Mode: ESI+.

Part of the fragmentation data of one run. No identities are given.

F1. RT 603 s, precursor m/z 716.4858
peak_mz	int
137.1113	136
190.9019	163
214.1373	122
261.1267	122
310.2854	139
383.1441	153
713.7800	129
714.0226	252
714.7997	129
716.4913	1000

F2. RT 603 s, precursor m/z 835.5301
peak_mz	int
157.1196	79
173.0481	57
173.0773	1000
174.0813	119
283.2106	65
751.4977	119
752.0097	104
752.5085	75
831.5518	76
831.9067	81

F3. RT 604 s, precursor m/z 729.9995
peak_mz	int
685.4359	1000
686.4391	679
687.4440	342
688.4454	49
706.4821	45
726.1617	45
726.4596	55
729.9927	209

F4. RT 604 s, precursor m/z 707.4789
peak_mz	int
287.1984	178
309.2781	128
554.3789	121
607.3887	155
663.4561	251
704.8412	125
704.9991	125
705.5010	162
705.7983	116
707.4789	1000

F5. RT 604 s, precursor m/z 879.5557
peak_mz	int
217.1033	1000
795.5338	97
796.0264	71
796.5190	53
822.5659	48
822.9055	67

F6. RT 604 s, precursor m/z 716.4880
peak_mz	int
117.0933	114
186.1225	183
227.8102	141
283.2645	116
309.2835	105
354.3329	91
403.2412	85
714.0023	105
714.1688	105
716.4837	1000

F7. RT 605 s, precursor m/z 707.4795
peak_mz	int
495.2653	87
525.3486	95
607.3901	109
663.4603	176
664.4605	147
699.4909	80
705.5097	141
705.8129	142
705.9648	118
707.4825	1000

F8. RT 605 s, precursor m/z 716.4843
peak_mz	int
108.0825	129
247.1613	220
258.1655	157
309.2783	303
350.2187	143
602.3027	157
713.4656	160
713.9823	157
714.5011	143
716.4901	1000

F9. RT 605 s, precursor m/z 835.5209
peak_mz	int
101.0971	121
168.1075	75
173.0775	1000
186.1249	75
210.9385	90
612.4448	88
685.4449	84
751.5042	458
752.0105	346
755.0330	101

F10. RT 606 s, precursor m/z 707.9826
peak_mz	int
117.0918	42
663.4551	43
705.4918	57
706.1483	929
706.4825	1000
707.9821	366

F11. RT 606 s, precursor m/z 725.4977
peak_mz	int
495.2591	64
607.4040	44
663.4575	59
664.4486	76
685.4351	1000
686.4386	376
687.4368	120
725.4956	136

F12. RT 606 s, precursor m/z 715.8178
peak_mz	int
123.0479	232
306.2172	226
467.8119	262
503.3277	220
554.8715	201
645.5562	183
650.3133	201
712.2944	195
713.4661	213
715.8190	1000

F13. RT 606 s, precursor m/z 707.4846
peak_mz	int
117.0917	70
175.1325	73
309.2756	83
704.5015	150
704.8210	72
705.0079	83
705.1662	69
705.4625	110
705.8078	91
707.4834	1000

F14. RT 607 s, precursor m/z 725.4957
peak_mz	int
439.1996	62
495.2682	77
551.3345	102
607.3912	69
663.4571	71
685.4355	1000
686.4363	362
687.4450	100
723.7506	64
725.4952	203

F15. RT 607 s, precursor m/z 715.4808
peak_mz	int
80.9469	204
175.1328	175
265.2531	184
309.2802	233
367.1962	209
711.3904	243
712.5106	262
713.3560	272
713.9698	291
715.4844	1000

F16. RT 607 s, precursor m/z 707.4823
peak_mz	int
201.1236	49
278.9351	36
309.2694	46
332.2187	36
439.1967	40
607.3889	70
663.4500	51
704.9980	50
705.4792	67
707.4862	1000

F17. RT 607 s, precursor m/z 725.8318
peak_mz	int
117.0905	83
309.2769	97
535.2397	80
613.4354	76
685.4360	1000
686.4438	476
687.4431	105
706.1495	79
723.5022	110
725.8348	654

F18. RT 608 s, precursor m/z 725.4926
peak_mz	int
283.2606	85
309.2771	75
330.9899	75
445.2657	80
685.4335	1000
686.4510	287
709.7313	78
723.4990	112
723.7498	133
725.4973	662

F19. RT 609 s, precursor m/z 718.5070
peak_mz	int
247.8317	184
445.2787	123
715.4766	738
715.8157	802
715.9396	120
716.1509	713
716.4778	1000
716.8444	148
716.9856	301
718.5018	267

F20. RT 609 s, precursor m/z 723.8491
peak_mz	int
309.2911	153
387.2221	157
682.9656	157
683.6328	177
685.4376	1000
686.4380	369
687.4454	157
694.6598	173
720.5015	181
721.0119	201

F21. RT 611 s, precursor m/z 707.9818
peak_mz	int
117.0881	102
173.0791	100
279.1852	83
313.1880	83
353.9019	83
511.7497	92
564.3593	85
654.4671	97
706.1523	764
707.9794	1000

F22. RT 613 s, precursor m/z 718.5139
peak_mz	int
81.0313	119
248.1737	130
267.1704	161
322.2071	128
342.2137	114
715.4830	530
715.8036	329
716.1453	344
716.4792	1000
716.9944	154

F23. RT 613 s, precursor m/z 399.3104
peak_mz	int
173.0822	69
212.9223	63
233.0819	65
243.8750	61
279.1265	59
311.1510	61
350.9981	61
378.0096	139
397.2970	111
399.3081	1000

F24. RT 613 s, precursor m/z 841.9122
peak_mz	int
429.2995	81
650.9484	71
725.8298	121
729.4794	75
756.4982	79
838.5975	77
839.0429	99
839.8912	93
840.3091	101
841.9182	1000

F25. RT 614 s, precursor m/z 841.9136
peak_mz	int
389.2480	68
620.9338	68
795.5638	85
797.8596	85
820.9068	71
838.0673	75
839.5739	71
839.9531	75
840.2693	66
841.9138	1000

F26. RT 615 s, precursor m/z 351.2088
peak_mz	int
189.1205	84
219.1255	58
236.1075	60
283.0469	51
285.0724	51
292.1642	49
333.2065	86
343.9918	44
349.1407	55
349.1840	1000

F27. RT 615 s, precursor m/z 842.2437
peak_mz	int
278.0959	141
309.2748	187
342.2223	166
422.2554	158
770.1880	141
836.5052	137
839.0681	178
840.2584	145
840.5985	237
842.2559	1000

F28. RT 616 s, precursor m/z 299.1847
peak_mz	int
130.9922	48
131.0873	51
158.9653	65
177.0067	48
254.1818	74
255.1593	48
276.9160	41
283.1723	81
297.1922	65
299.1825	1000

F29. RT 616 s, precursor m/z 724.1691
peak_mz	int
185.1215	306
255.1629	378
345.2368	342
351.2275	378
409.7703	351
447.2993	360
559.8346	297
663.4383	333
685.4346	1000
686.4446	703

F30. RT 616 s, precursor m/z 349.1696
peak_mz	int
157.9926	429
167.0387	357
199.0944	329
223.0944	286
291.1491	314
319.9476	286
326.9839	286
347.1116	329
347.1702	1000
347.2380	343
